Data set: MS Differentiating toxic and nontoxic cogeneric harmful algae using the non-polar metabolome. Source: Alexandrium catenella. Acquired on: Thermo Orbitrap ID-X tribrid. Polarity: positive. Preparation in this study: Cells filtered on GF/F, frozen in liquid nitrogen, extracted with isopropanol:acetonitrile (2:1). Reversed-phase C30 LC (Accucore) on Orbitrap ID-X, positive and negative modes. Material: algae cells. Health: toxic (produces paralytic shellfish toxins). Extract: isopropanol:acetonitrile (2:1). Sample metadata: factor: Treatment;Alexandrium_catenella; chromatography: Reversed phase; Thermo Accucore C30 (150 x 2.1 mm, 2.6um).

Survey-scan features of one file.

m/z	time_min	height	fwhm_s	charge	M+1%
879.232	7.16	4.7e5	4	-	-
914.708	7.17	2.5e6	6	-	-
798.661	7.17	2.4e6	4	1	56
596.476	7.17	1.2e6	3	-	-
1823.434	7.17	1.1e6	4	1	121
884.735	7.17	1.1e6	5	-	-
869.665	7.17	7.7e5	2	-	-
983.810	7.17	7.5e5	4	-	-
1851.143	7.17	6.4e5	5	-	-
1056.821	7.17	4.9e5	6	-	-
987.785	7.17	4.1e5	5	-	-
962.781	7.18	4.0e6	4	1	60
942.755	7.18	3.7e6	4	1	81
1760.305	7.18	2.3e6	4	1	103
848.677	7.18	1.6e6	4	1	50
1020.859	7.18	8.0e5	3	1	99
1032.860	7.18	7.9e5	5	-	-
1132.854	7.18	7.1e5	11	-	-
929.740	7.18	6.8e5	8	-	-
834.719	7.18	6.5e5	7	-	-
1012.854	7.18	5.3e5	6	-	-
1456.107	7.18	5.0e5	3	-	-
746.609	7.18	4.9e5	4	-	-
888.765	7.19	1.6e6	2	1	72
934.719	7.19	1.5e6	4	-	-
1797.418	7.19	1.2e6	4	1	125
1006.843	7.19	1.2e6	4	-	-
1069.349	7.19	9.0e5	2	-	-
907.621	7.19	7.8e5	7	-	-
864.765	7.20	3.9e6	4	1	70
1024.854	7.20	2.6e6	6	1	84
1038.869	7.20	1.6e6	5	1	61
998.839	7.20	1.4e6	3	1	79
869.721	7.20	7.3e5	3	1	85
1808.385	7.20	6.7e5	6	1	88
935.847	7.20	5.4e5	3	-	-
838.750	7.21	2.5e6	4	1	66
1006.807	7.21	1.6e6	8	1	60
1048.833	7.21	1.6e6	2	1	59
933.716	7.21	1.6e6	7	-	-
1034.817	7.21	1.3e6	3	1	101
1883.413	7.21	1.1e6	2	1	124
1019.867	7.21	6.9e5	3	-	-
829.727	7.21	6.3e5	2	-	-
1859.409	7.21	6.3e5	4	-	-
1229.346	7.22	3.2e6	3	1	90
1043.789	7.22	1.8e6	3	-	-
992.849	7.22	1.6e6	3	1	66
1022.817	7.22	9.6e5	4	1	95
985.747	7.22	8.9e5	6	1	65
279.159	7.22	7.0e5	4	-	-
917.722	7.22	6.6e5	7	1	70
903.747	7.22	5.4e5	2	-	-
982.844	7.22	4.5e5	6	-	-
1517.441	7.22	4.5e5	2	-	-
922.771	7.23	3.7e6	3	1	53
969.694	7.23	9.9e5	4	-	-
983.810	7.23	8.0e5	2	-	-
1106.838	7.23	5.0e5	3	-	-
1836.414	7.23	4.1e5	8	-	-
1234.342	7.23	4.0e5	3	-	-
908.770	7.24	3.9e6	3	1	56
912.765	7.24	3.7e6	7	1	73
906.776	7.24	2.3e6	6	1	69
922.786	7.24	1.9e6	3	1	67
824.677	7.24	1.7e6	6	1	68
856.703	7.24	9.7e5	3	1	46
1006.865	7.24	9.6e5	3	1	72
1407.137	7.24	7.9e5	4	1	138
941.790	7.24	7.8e5	9	-	-
911.731	7.24	6.5e5	4	-	-
1024.782	7.24	6.0e5	5	1	71
721.578	7.24	5.6e5	6	-	-
867.727	7.24	5.5e5	3	-	-
1501.968	7.24	5.5e5	4	1	116
967.815	7.24	5.4e5	7	-	-
361.222	7.24	4.9e5	8	-	-
577.519	7.24	4.7e5	4	-	-
800.716	7.25	4.2e6	4	1	44
1885.424	7.25	1.2e6	4	1	118
1860.415	7.25	7.5e5	3	-	-
1587.296	7.25	7.1e5	2	-	-
744.654	7.25	6.7e5	5	1	38
1891.387	7.25	5.8e5	4	-	-
772.685	7.25	4.8e5	4	-	-
983.847	7.25	4.1e5	6	-	-
896.734	7.25	5.4e5	3	-	-
1022.874	7.25	5.1e5	5	1	62
1733.365	7.26	3.9e6	3	1	114
1759.381	7.26	3.9e6	3	1	136
867.647	7.26	3.6e6	4	1	62
900.707	7.26	2.3e6	5	1	71
908.734	7.26	2.2e6	4	1	88
1708.354	7.26	1.1e6	4	1	136
1738.320	7.26	9.9e5	3	1	111
904.737	7.26	6.2e5	4	-	-
760.622	7.26	5.8e5	4	-	-
819.707	7.26	5.6e5	3	-	-
961.650	7.26	5.3e5	7	-	-
894.754	7.26	5.1e5	4	-	-
883.622	7.26	4.7e5	4	-	-
1827.455	7.26	3.8e5	3	-	-
964.796	7.27	2.5e6	9	1	73
946.843	7.27	2.4e6	4	1	62
876.708	7.27	2.1e6	4	1	51
920.828	7.27	1.8e6	4	1	45
1377.955	7.27	1.4e6	3	1	44
850.692	7.27	1.4e6	5	1	76
1657.334	7.27	1.3e6	3	1	115
1376.952	7.27	9.2e5	4	-	-
841.689	7.27	8.1e5	4	1	69
1009.862	7.27	7.5e5	9	-	-
1632.322	7.27	7.5e5	2	-	-
860.734	7.27	7.4e5	6	1	76
983.810	7.27	7.2e5	4	-	-
882.719	7.27	7.2e5	6	1	58
909.637	7.27	7.0e5	3	1	47
957.794	7.27	6.5e5	4	-	-
845.723	7.27	6.5e5	3	-	-
992.828	7.27	4.9e5	5	-	-
764.575	7.27	4.1e5	12	-	-
906.812	7.28	3.6e6	3	1	51
791.616	7.28	1.9e6	4	1	64
867.705	7.28	1.6e6	4	1	51
890.781	7.28	1.5e6	4	1	74
886.750	7.28	1.3e6	5	1	77
1764.336	7.28	9.9e5	3	1	144
1861.423	7.28	8.0e5	6	1	105
774.661	7.28	6.9e5	4	-	-
956.793	7.28	6.6e5	2	-	-
868.760	7.28	5.9e5	2	-	-
978.812	7.28	5.4e5	3	1	84
762.661	7.29	3.2e6	3	1	48
1025.836	7.29	8.6e5	3	-	-
1421.153	7.29	7.6e5	4	1	67
870.718	7.29	6.3e5	3	-	-
787.641	7.29	6.2e5	5	1	71
968.769	7.29	5.8e5	2	1	69
956.828	7.29	5.7e5	7	-	-
832.739	7.29	5.4e5	6	-	-
994.843	7.29	5.0e5	8	-	-
970.843	7.29	4.5e5	3	-	-
969.753	7.29	4.3e5	3	-	-
846.755	7.29	4.2e5	3	-	-
1074.848	7.30	3.6e6	3	1	86
995.710	7.30	2.8e6	3	1	92
882.755	7.30	2.3e6	4	1	54
1018.786	7.30	1.8e6	2	1	82
962.781	7.30	1.7e6	5	1	87
896.770	7.30	1.2e6	4	1	71
838.728	7.30	1.0e6	3	1	53
817.632	7.30	8.3e5	3	1	34
1912.447	7.30	6.2e5	3	-	-
995.847	7.30	6.1e5	4	-	-
966.812	7.30	5.4e5	7	-	-
918.812	7.30	4.8e5	3	-	-
946.698	7.30	4.6e5	3	-	-
768.708	7.30	4.1e5	3	-	-
1012.824	7.30	4.1e5	5	-	-
1045.725	7.31	3.7e6	3	1	60
1124.864	7.31	3.2e6	3	1	83
1006.843	7.31	2.4e6	4	1	70
1068.801	7.31	1.8e6	3	1	79
764.677	7.31	1.7e6	4	1	58
834.755	7.31	1.7e6	3	1	53
824.713	7.31	1.5e6	4	1	70
1020.859	7.31	1.3e6	4	1	78
980.828	7.31	8.6e5	6	-	-
754.635	7.31	8.4e5	3	-	-
1032.859	7.31	8.0e5	6	1	57
698.630	7.31	7.3e5	4	1	68
952.739	7.31	6.5e5	5	-	-
942.724	7.31	6.4e5	3	-	-
436.342	7.31	5.0e5	8	-	-
1143.368	7.31	4.5e5	4	-	-
737.608	7.31	4.2e5	3	-	-
1452.983	7.31	4.1e5	2	1	104
775.664	7.31	4.1e5	5	-	-
492.405	7.32	1.6e6	10	1	33
981.831	7.32	9.1e5	4	-	-
848.770	7.32	9.0e5	3	-	-
724.645	7.32	8.9e5	7	-	-
1416.030	7.32	5.0e5	6	1	81
1379.105	7.32	3.9e5	3	1	88
1320.378	7.32	3.8e5	3	1	72
1303.364	7.33	2.0e6	4	1	113
870.667	7.33	7.9e5	7	-	-
1346.431	7.33	5.1e5	2	1	78
1100.864	7.33	5.0e5	2	1	94
1317.380	7.33	4.8e5	2	1	114
956.770	7.34	9.7e5	4	-	-
1034.838	7.34	8.8e5	3	-	-
1937.459	7.34	7.3e5	2	1	125
1086.849	7.34	6.2e5	3	-	-
987.666	7.34	5.8e5	3	1	58
1402.967	7.34	5.0e5	3	-	-
1888.447	7.34	4.5e5	2	1	112
1304.385	7.34	4.1e5	3	1	109
1022.729	7.34	4.1e5	3	-	-
948.801	7.35	2.7e6	4	1	59
1018.828	7.35	2.6e6	3	1	51
970.786	7.35	2.0e6	4	1	70
926.723	7.35	1.3e6	4	-	-
935.653	7.35	6.6e5	5	-	-
1327.063	7.35	5.9e5	5	1	93
1767.356	7.35	5.2e5	3	-	-
822.718	7.35	4.6e5	4	-	-
1081.825	7.35	3.9e5	4	-	-
908.771	7.36	3.3e6	4	1	76
1785.397	7.36	2.6e6	3	1	123
1736.385	7.36	1.5e6	3	1	62
1761.394	7.36	1.3e6	4	1	127
869.663	7.36	1.2e6	7	-	-
1789.416	7.36	1.2e6	2	-	-
800.677	7.36	1.0e6	6	1	64
844.651	7.36	9.9e5	4	-	-
936.656	7.36	6.9e5	4	-	-
1710.370	7.36	5.1e5	4	-	-
871.669	7.36	4.5e5	3	-	-
922.786	7.36	2.2e6	5	1	66
850.692	7.36	2.2e6	3	1	65
1816.368	7.36	1.2e6	3	1	114
895.678	7.36	8.9e5	3	-	-
1790.353	7.36	7.7e5	3	1	127
921.773	7.36	4.2e5	6	-	-
1741.340	7.36	4.1e5	2	1	53
934.807	7.37	2.7e6	4	1	47
992.885	7.37	2.0e6	3	1	64
887.732	7.37	1.8e6	4	-	-
816.707	7.37	1.7e6	2	1	45
750.661	7.37	1.0e6	5	-	-
843.647	7.37	9.5e5	6	-	-
955.749	7.37	8.0e5	3	-	-
1510.153	7.37	7.8e5	3	1	63
1685.365	7.37	7.2e5	4	1	110
1805.481	7.37	6.8e5	2	1	111
1779.464	7.37	5.9e5	2	-	-
939.762	7.37	4.3e5	3	-	-
1447.158	7.37	3.9e5	3	1	121
978.870	7.38	4.0e6	3	1	79
872.771	7.38	3.6e6	4	1	63
936.823	7.38	2.2e6	3	1	74
952.854	7.38	1.7e6	4	1	59
1136.864	7.38	6.4e5	3	1	103
844.739	7.38	6.2e5	3	1	50
1543.112	7.38	5.1e5	3	-	-
458.420	7.38	5.0e5	14	-	-
1575.143	7.38	3.9e5	3	1	137
478.389	7.39	3.4e6	14	-	-
1186.901	7.39	2.0e6	4	1	94
793.632	7.39	2.0e6	3	1	59
1160.885	7.39	1.1e6	6	1	104
966.870	7.39	7.8e5	3	-	-
1071.741	7.39	5.0e5	3	-	-
978.754	7.40	2.3e6	3	1	73
971.710	7.40	6.7e5	2	-	-
1536.169	7.40	5.8e5	2	-	-
1150.880	7.40	5.3e5	3	1	76
1113.868	7.40	4.1e5	3	-	-
910.786	7.41	3.0e6	5	1	67
919.758	7.41	2.9e6	3	1	41
924.802	7.41	1.9e6	3	1	57
845.663	7.41	8.9e5	3	1	76
338.342	7.41	5.7e5	3	-	-
1768.366	7.41	5.4e5	3	1	120
1793.370	7.41	5.0e5	7	-	-
958.844	7.41	4.4e5	7	-	-
961.746	7.41	4.3e5	2	-	-
885.774	7.41	4.3e5	3	-	-
946.785	7.42	1.7e6	5	1	69
1505.015	7.42	1.5e6	3	1	131
1713.393	7.42	6.7e5	6	-	-
545.456	7.42	4.7e5	3	-	-
1644.124	7.42	4.7e5	3	1	145
956.791	7.43	2.8e6	8	-	-
947.700	7.43	2.0e6	6	1	39
1818.381	7.43	1.1e6	4	1	86
983.810	7.43	8.0e5	10	-	-
1468.062	7.43	4.1e5	3	-	-
1868.398	7.44	1.2e6	5	1	115
981.765	7.44	9.0e5	5	1	80
1843.387	7.44	8.9e5	6	1	91
983.789	7.44	8.8e5	3	-	-
712.645	7.44	8.2e5	4	-	-
1787.411	7.45	3.8e6	4	1	118
944.769	7.45	1.6e6	2	-	-
1761.396	7.45	1.4e6	4	1	106
1307.016	7.45	1.4e6	4	1	88
1785.397	7.45	1.3e6	3	1	145
1216.387	7.45	8.9e5	3	1	76
1377.383	7.45	6.0e5	5	1	112
996.801	7.46	2.9e6	5	1	70
852.708	7.46	2.3e6	4	1	63
957.795	7.46	2.0e6	8	-	-
982.807	7.46	1.3e6	8	-	-
595.472	7.46	9.2e5	3	1	55
989.827	7.46	9.1e5	3	-	-
1890.463	7.46	8.0e5	6	1	90
1851.161	7.46	5.5e5	6	-	-
1550.009	7.46	4.9e5	5	1	100
928.739	7.47	4.0e6	5	1	75
826.692	7.47	2.9e6	5	1	67
902.723	7.47	2.7e6	4	1	81
173.449	7.47	2.0e6	4	-	-
1034.838	7.47	1.7e6	8	-	-
945.773	7.47	1.7e6	4	-	-
1820.390	7.47	8.1e5	5	-	-
866.781	7.47	1.8e6	4	1	88
1737.397	7.47	1.5e6	4	1	103
954.754	7.47	1.4e6	4	-	-
1036.833	7.47	1.3e6	6	-	-
982.786	7.47	1.1e6	5	-	-
1002.840	7.47	1.1e6	4	-	-
1714.400	7.47	8.8e5	6	-	-
961.668	7.47	7.2e5	5	1	69
1842.383	7.47	6.9e5	4	-	-
897.752	7.47	6.6e5	7	-	-
361.222	7.47	5.8e5	3	-	-
893.663	7.48	2.3e6	5	1	67
1544.093	7.48	2.1e6	4	1	95
1018.786	7.48	1.4e6	4	1	97
815.547	7.48	1.4e6	4	1	49
1430.046	7.48	1.1e6	4	1	95
1712.385	7.48	9.5e5	6	-	-
1687.377	7.48	9.0e5	2	-	-
1685.365	7.48	8.6e5	3	-	-
1008.823	7.48	5.4e5	7	-	-
1571.993	7.48	5.3e5	4	1	76
963.878	7.48	5.2e5	5	-	-
1068.802	7.49	2.6e6	4	1	89
777.680	7.49	1.6e6	3	-	-
847.759	7.49	6.4e5	3	1	60
870.755	7.49	5.8e5	3	-	-
1430.999	7.49	4.9e5	3	-	-
834.755	7.49	4.8e5	4	-	-
478.389	7.50	4.1e6	6	1	35
738.661	7.50	3.3e6	5	1	65
819.648	7.50	3.1e6	3	1	58
764.677	7.50	2.5e6	4	1	51
776.677	7.50	1.9e6	3	-	-
1062.849	7.50	1.9e6	3	1	68
842.724	7.50	1.7e6	4	1	66
1035.842	7.50	1.2e6	8	-	-
808.739	7.50	1.1e6	3	-	-
1077.868	7.50	9.5e5	3	1	46
1037.836	7.50	8.9e5	9	-	-
1076.864	7.50	8.2e5	3	-	-
1050.849	7.50	7.0e5	9	1	93
1738.498	7.50	3.9e5	3	-	-
1457.066	7.50	3.9e5	2	-	-
997.726	7.51	1.0e6	3	1	83
971.710	7.51	6.5e5	4	1	77
1408.142	7.51	4.3e5	4	-	-
700.624	7.52	6.2e5	3	-	-
734.588	7.52	5.5e5	3	1	61
949.805	7.52	4.1e5	3	-	-
950.817	7.53	3.4e6	12	1	70
897.695	7.53	3.2e6	3	1	72
920.770	7.53	2.0e6	3	1	56
836.750	7.53	1.7e6	4	1	51
923.854	7.53	1.3e6	3	1	59
940.797	7.53	1.0e6	8	1	68
910.750	7.53	7.0e5	3	1	83
937.870	7.53	6.7e5	3	1	78
493.408	7.53	5.9e5	5	-	-
1006.843	7.53	5.1e5	4	-	-
436.342	7.53	4.9e5	2	-	-
976.833	7.54	4.2e6	3	1	76
878.724	7.54	3.0e6	4	1	58
936.766	7.54	2.8e6	4	1	60
871.679	7.54	2.4e6	4	1	73
988.824	7.54	2.1e6	4	-	-
974.875	7.54	1.7e6	4	1	74
1792.447	7.54	1.3e6	3	-	-
895.737	7.54	8.7e5	6	1	81
1815.445	7.54	8.7e5	3	-	-
905.743	7.54	6.7e5	6	-	-
963.684	7.54	5.8e5	2	-	-
1797.403	7.54	5.6e5	2	1	61
1018.844	7.54	4.5e5	6	-	-
1743.433	7.54	4.1e5	3	-	-
1000.833	7.55	3.8e6	3	1	81
960.859	7.55	3.5e6	4	1	58
970.786	7.55	2.4e6	3	1	76
1444.062	7.55	1.7e6	3	1	74
934.844	7.55	1.6e6	5	1	65
954.755	7.55	1.5e6	7	1	60
1842.463	7.55	1.3e6	3	1	73
1868.479	7.55	1.1e6	2	1	51
1818.461	7.55	9.9e5	3	1	65
870.725	7.55	4.7e5	5	-	-
1029.859	7.55	4.5e5	2	-	-
1451.402	7.56	1.3e6	3	1	110
948.859	7.56	1.1e6	4	1	58
1291.406	7.56	1.0e6	3	1	83
918.813	7.56	8.1e5	5	-	-
1290.406	7.56	7.1e5	3	-	-
1771.388	7.56	6.7e5	3	-	-
1720.367	7.56	6.4e5	7	-	-
788.653	7.56	4.4e5	3	-	-
